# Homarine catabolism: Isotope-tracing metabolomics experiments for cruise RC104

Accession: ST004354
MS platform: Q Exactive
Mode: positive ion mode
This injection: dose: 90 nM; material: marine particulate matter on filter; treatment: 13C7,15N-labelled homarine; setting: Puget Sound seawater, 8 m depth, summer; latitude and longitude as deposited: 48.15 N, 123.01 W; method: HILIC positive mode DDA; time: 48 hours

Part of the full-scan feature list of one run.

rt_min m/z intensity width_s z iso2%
9.84 158.1004 1.2e4 9 - -
9.84 242.9143 9.8e3 9 - -
9.84 65.0267 9.2e3 53 - -
9.86 132.1296 3.5e4 12 - -
9.86 240.0232 2.7e4 27 - -
9.86 216.0959 1.6e4 32 - -
9.86 131.9604 1.5e4 7 - -
9.86 242.0203 1.4e4 20 - -
9.86 206.1022 1.2e4 44 - -
9.88 261.0388 3.6e4 46 - -
9.88 800.9661 1.1e4 5 - -
9.90 180.1017 5.6e4 14 - -
9.90 145.0880 3.5e4 15 - -
9.90 218.1497 2.6e4 15 - -
9.90 83.0151 2.5e4 69 - -
9.90 125.0197 2.3e4 58 - -
9.90 128.0706 1.9e4 22 - -
9.90 110.0715 1.6e4 103 - -
9.90 198.9302 1.3e4 18 - -
9.90 219.1337 1.3e4 13 - -
9.90 294.8846 1.1e4 10 - -
9.90 242.9867 1.1e4 14 - -
9.92 131.7099 8.6e4 18 - -
9.92 132.4953 8.3e4 5 - -
9.92 188.0916 3.0e4 21 - -
9.92 259.9865 1.6e4 21 - -
9.92 111.0555 1.4e4 16 - -
9.92 251.9331 1.3e4 9 - -
9.92 160.0176 1.3e4 12 - -
9.94 198.9968 4.5e4 28 - -
9.94 257.9893 2.7e4 22 - -
9.94 241.9540 2.3e4 28 - -
9.94 229.1544 2.1e4 15 - -
9.94 183.1603 2.0e4 28 - -
9.94 95.0475 2.0e4 18 - -
9.94 214.9742 1.5e4 22 - -
9.94 290.9300 1.3e4 19 - -
9.94 80.9484 8.8e3 14 - -
9.97 170.9935 4.2e4 12 - -
9.97 237.9589 3.8e4 33 - -
